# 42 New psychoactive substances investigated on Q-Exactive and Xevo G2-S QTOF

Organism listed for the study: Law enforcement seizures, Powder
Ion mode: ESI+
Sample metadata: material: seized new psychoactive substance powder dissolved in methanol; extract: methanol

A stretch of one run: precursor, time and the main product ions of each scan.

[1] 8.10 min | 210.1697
143.9970[25] / 125.9865[14] / 120.9811[4]
102.9708[17] / 88.9533[11] / 85.9647[3]
84.9604[100]

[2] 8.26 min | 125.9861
124.0887[100] / 124.0778[22] / 124.0405[3]
106.0668[14] / 84.9613[14] / 81.0714[15]
58.0664[3]

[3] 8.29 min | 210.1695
162.0073[4] / 147.9897[3] / 145.0005[3]
143.9969[23] / 125.9864[14] / 120.9810[5]
102.9707[16] / 88.9532[10] / 85.9637[4]
84.9603[100]

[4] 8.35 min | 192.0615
151.0355[8] / 146.0299[22] / 130.0186[13]
129.0223[16] / 128.0194[100] / 118.0366[5]
110.0104[12] / 105.0037[6] / 100.0249[16]
86.9943[7] / 82.0145[5] / 68.9837[3]
59.0500[15]

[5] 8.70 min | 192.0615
151.0352[8] / 147.0331[4] / 146.0298[22]
130.0185[12] / 129.0221[16] / 128.0194[100]
118.0351[6] / 110.0104[12] / 105.0036[8]
100.0248[15] / 86.9943[8] / 82.0152[4]
59.0500[13]

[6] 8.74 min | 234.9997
217.1070[50] / 213.9779[7] / 194.0967[100]
193.1350[7] / 192.0825[9] / 173.0828[21]
173.0142[10] / 170.9578[67] / 163.2032[6]
155.0710[8] / 152.9472[52] / 111.0452[8]
101.0602[79] / 59.0505[7] / 58.0069[5]

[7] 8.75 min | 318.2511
316.2464[37] / 245.1730[4] / 142.1505[8]
141.1469[90] / 140.1434[100]

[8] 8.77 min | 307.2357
307.2362[3] / 305.2304[100] / 235.1598[7]
234.1571[27] / 233.1537[9] / 170.1816[4]
169.1782[39] / 168.1747[28] / 136.0475[14]
135.0442[17] / 123.0709[4] / 122.0684[45]
121.0651[58] / 84.0814[5]

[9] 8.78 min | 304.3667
234.1575[8] / 233.1538[52] / 169.1805[8]
168.1748[67] / 149.0602[5] / 137.0616[4]
136.0494[4] / 135.0441[26] / 122.0684[10]
121.0651[100] / 84.0823[4] / 72.0823[4]

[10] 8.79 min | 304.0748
234.1570[9] / 233.1536[56] / 169.1783[7]
168.1747[68] / 149.0614[5] / 137.0612[4]
136.0490[3] / 135.0442[26] / 122.0684[8]
121.0650[100] / 84.0821[4] / 72.0822[3]

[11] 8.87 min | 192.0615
151.0353[9] / 147.0330[4] / 146.0298[21]
130.0167[11] / 129.0222[15] / 128.0194[100]
118.0352[5] / 110.0090[12] / 105.0037[7]
100.0248[17] / 86.9942[8] / 82.0144[5]
68.9836[3] / 59.0500[14]

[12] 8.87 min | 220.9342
139.9647[5] / 117.0569[5] / 111.9700[4]
90.9781[26] / 87.9816[4] / 87.0447[100]
84.9609[6] / 70.9489[3] / 59.0503[5]
56.0528[4]

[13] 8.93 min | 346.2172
346.2177[38] / 174.0928[3] / 123.0260[37]
85.0858[8] / 84.0824[100]

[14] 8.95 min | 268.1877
150.8396[3] / 127.8391[4] / 127.0133[3]
98.9847[100] / 97.1028[4] / 90.9782[13]
59.0503[7] / 57.0712[4]

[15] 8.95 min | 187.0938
187.0943[33] / 171.1036[5] / 167.1089[3]
164.9833[100] / 159.0717[4] / 153.0907[22]
153.0796[3] / 149.0976[4] / 143.9983[3]
135.0816[3] / 123.9660[15] / 122.9615[19]
121.9679[17] / 107.0867[5] / 102.9712[7]
93.0708[3] / 88.0230[14] / 84.9604[34]
62.9303[4]

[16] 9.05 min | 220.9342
163.9247[6] / 92.1145[5] / 90.9772[44]
88.8654[5] / 87.0447[100] / 84.9608[9]

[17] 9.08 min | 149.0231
149.0234[11] / 146.9822[5] / 146.0299[7]
128.0195[34] / 124.9694[4] / 123.9646[100]
118.0366[6] / 110.0103[5] / 105.9555[5]
105.0038[10] / 100.0249[15] / 89.0604[22]
86.9935[7] / 73.0661[5] / 64.9281[24]
59.0504[4]

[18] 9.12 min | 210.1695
162.0095[3] / 143.9969[24] / 125.9864[14]
120.9811[5] / 102.9707[17] / 88.9532[10]
85.9637[4] / 84.9603[100]

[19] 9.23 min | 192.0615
151.0354[9] / 148.0292[4] / 147.0331[3]
146.0298[22] / 130.0184[13] / 129.0222[15]
128.0194[100] / 118.0352[5] / 110.0103[12]
105.0049[8] / 100.0248[16] / 86.9943[8]
82.0144[6] / 68.9830[3] / 59.0500[15]

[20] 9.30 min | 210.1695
143.9969[22] / 125.9865[14] / 120.9812[4]
102.9707[17] / 88.9532[9] / 85.9637[4]
84.9603[100]

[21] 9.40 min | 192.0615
151.0355[9] / 147.0332[4] / 146.0299[24]
130.0186[12] / 129.0223[16] / 128.0195[100]
118.0367[5] / 110.0104[12] / 105.0049[7]
100.0249[13] / 86.9943[7] / 82.0145[5]
59.0500[12]

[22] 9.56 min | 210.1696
162.0075[4] / 143.9969[23] / 125.9865[15]
120.9811[4] / 102.9707[17] / 88.9532[10]
86.9573[4] / 85.9638[3] / 84.9604[100]

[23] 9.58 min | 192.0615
151.0353[10] / 147.0331[4] / 146.0298[23]
130.0185[11] / 129.0221[16] / 128.0194[100]
118.0352[5] / 110.0103[13] / 105.0037[7]
100.0248[16] / 86.9943[7] / 82.0144[6]
59.0500[13]

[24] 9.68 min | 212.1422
212.1434[71] / 195.1234[3] / 171.1509[3]
166.0023[4] / 162.0089[4] / 153.0925[3]
147.9914[15] / 143.9987[10] / 141.0015[3]
129.9809[10] / 125.9878[5] / 124.9750[4]
109.1025[4] / 109.0662[4] / 106.9649[16]
102.9715[5] / 93.0711[5] / 89.0611[3]
88.9532[100] / 88.0763[38] / 87.0453[4]
86.9570[4] / 84.9603[56] / 83.0866[4]
81.0711[4] / 59.0504[4]

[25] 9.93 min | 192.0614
151.0353[10] / 146.0299[21] / 130.0186[12]
129.0223[17] / 128.0195[100] / 118.0366[5]
110.0105[13] / 105.0037[7] / 100.0249[15]
86.9943[7] / 82.0153[6] / 59.0500[12]

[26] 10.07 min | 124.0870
124.0871[100] / 122.0967[95] / 106.0668[8]
88.0237[12] / 83.0618[4] / 79.0186[14]

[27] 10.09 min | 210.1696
147.9898[3] / 145.0007[4] / 143.9969[24]
125.9865[14] / 120.9825[5] / 102.9708[19]
88.9532[9] / 85.9638[4] / 84.9604[100]

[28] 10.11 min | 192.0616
151.0353[10] / 148.0293[3] / 147.0330[4]
146.0299[23] / 130.0168[12] / 129.0205[15]
128.0194[100] / 118.0353[5] / 110.0090[12]
105.0037[8] / 100.0249[16] / 86.9942[9]
82.0144[5] / 68.9836[3] / 59.0500[12]

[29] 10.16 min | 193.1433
151.0353[10] / 148.0293[5] / 147.0331[5]
146.0299[23] / 130.0186[24] / 129.0221[21]
128.0195[100] / 118.0352[5] / 110.0090[12]
105.0037[8] / 102.0235[3] / 100.0249[17]
89.0603[5] / 86.9943[8] / 82.0153[8]
68.9836[4] / 59.0500[13]

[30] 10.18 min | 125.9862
124.0872[100] / 124.0779[20] / 109.0774[3]
106.0664[4] / 84.9612[5] / 81.0714[11]

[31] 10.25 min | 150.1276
150.1278[100] / 148.1140[6] / 146.0300[15]
135.1056[4] / 134.0604[7] / 129.0223[5]
128.0194[53] / 123.0153[3] / 118.0366[11]
110.0092[7] / 105.0038[13] / 101.0265[2]
100.0249[22] / 89.0603[59] / 86.9942[7]
82.0153[7] / 73.0661[2] / 68.9834[2]
59.0505[2]

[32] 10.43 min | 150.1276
150.1277[100] / 148.1139[6] / 146.0318[12]
135.1052[2] / 134.0618[7] / 129.0219[4]
128.0194[53] / 118.0353[8] / 110.0090[6]
105.0038[13] / 101.0265[2] / 100.0248[22]
89.0603[54] / 86.9943[8] / 82.0153[5]
68.9835[2] / 59.0503[2]

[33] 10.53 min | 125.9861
124.0872[100] / 124.0780[17] / 124.0408[5]
106.0668[9] / 84.9609[5] / 83.0616[3]
81.0715[12]

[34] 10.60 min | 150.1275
150.1278[100] / 148.1140[4] / 146.0299[12]
135.1056[3] / 134.0607[6] / 129.0221[4]
128.0195[49] / 118.0353[8] / 110.0102[5]
105.0037[10] / 100.0249[23] / 89.0603[56]
87.0052[2] / 86.9943[7] / 82.0145[7]
68.9835[4]

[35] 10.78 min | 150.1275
150.1278[100] / 148.1140[5] / 146.0300[11]
135.1058[3] / 134.0617[5] / 129.0227[4]
128.0195[44] / 123.0155[3] / 118.0366[7]
110.0104[4] / 105.0038[11] / 100.0249[20]
89.0603[48] / 86.9943[6] / 82.0145[5]
73.0662[2] / 68.9833[2]

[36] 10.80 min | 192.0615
151.0354[10] / 147.0331[4] / 146.0299[23]
130.0185[13] / 129.0222[17] / 128.0195[100]
118.0352[6] / 110.0104[13] / 105.0037[8]
100.0249[18] / 86.9943[8] / 82.0144[6]
59.0500[12]

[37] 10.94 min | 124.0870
124.0872[96] / 122.0967[100] / 106.0667[6]
88.0247[11] / 83.0615[4] / 79.0193[12]

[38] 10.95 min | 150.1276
150.1278[100] / 148.1123[6] / 146.0298[8]
134.0616[4] / 129.0222[3] / 128.0195[37]
123.0151[1] / 118.0363[5] / 110.0103[4]
105.0038[10] / 100.0249[16] / 89.0603[47]
86.9943[7] / 82.0152[5] / 73.0659[2]
68.9834[2]

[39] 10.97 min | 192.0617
151.0354[11] / 146.0299[22] / 130.0186[11]
129.0222[16] / 128.0195[100] / 118.0353[6]
110.0104[13] / 105.0037[12] / 100.0249[22]
86.9943[12] / 82.0145[8] / 68.9836[5]
59.0501[13]

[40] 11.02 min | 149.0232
149.0233[11] / 147.0932[5] / 146.9826[7]
146.0318[8] / 135.1058[6] / 128.0194[33]
124.9690[5] / 123.9646[100] / 118.0367[6]
105.9555[7] / 105.0049[8] / 100.0249[14]
89.0603[26] / 86.9937[4] / 73.0659[4]
64.9281[22] / 59.0504[3]

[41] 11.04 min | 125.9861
124.0872[100] / 124.0778[18] / 106.0662[4]
83.0615[4] / 81.0711[6]

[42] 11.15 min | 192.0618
151.0353[13] / 147.0310[4] / 146.0298[22]
130.0168[11] / 129.0204[18] / 128.0194[100]
118.0353[8] / 110.0090[14] / 105.0037[13]
100.0248[23] / 86.9933[13] / 82.0152[9]
68.9829[4] / 59.0500[16]

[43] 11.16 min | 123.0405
106.0657[100] / 92.1157[29] / 88.0246[76]
83.0618[78] / 79.0194[81]

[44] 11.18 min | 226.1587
226.1592[68] / 161.9720[9] / 158.9663[5]
121.1022[3] / 119.9767[5] / 117.9800[16]
116.9731[7] / 113.9647[4] / 109.1025[4]
100.1134[4] / 95.0868[8] / 90.9772[100]
83.0867[4]

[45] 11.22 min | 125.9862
124.0872[100] / 124.0782[13] / 81.0714[7]

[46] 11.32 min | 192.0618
166.0886[4] / 151.0355[17] / 146.0298[24]
130.0168[11] / 129.0205[17] / 128.0195[100]
118.0353[8] / 110.0090[14] / 105.0039[9]
101.0268[5] / 100.0248[22] / 86.9942[9]
82.0145[8] / 68.9837[5] / 59.0500[29]

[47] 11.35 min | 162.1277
162.1301[100] / 146.0850[4] / 118.0365[3]
100.0259[12] / 88.8662[2] / 52.9922[2]

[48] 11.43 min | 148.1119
148.1121[36] / 135.1059[3] / 123.9646[100]
105.9543[8] / 64.9281[20]

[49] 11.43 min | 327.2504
327.2507[37] / 293.2153[12] / 275.2045[3]
174.9934[8] / 151.0781[3] / 107.0506[3]
98.9848[100] / 95.0502[7]

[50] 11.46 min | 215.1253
215.1257[100] / 213.1467[5] / 181.1238[10]
173.0827[6] / 155.0723[5] / 88.0772[15]
80.9492[5] / 71.0748[3] / 58.9503[3]

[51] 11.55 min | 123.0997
123.1013[100] / 92.1163[10] / 83.0619[23]
81.0710[7]
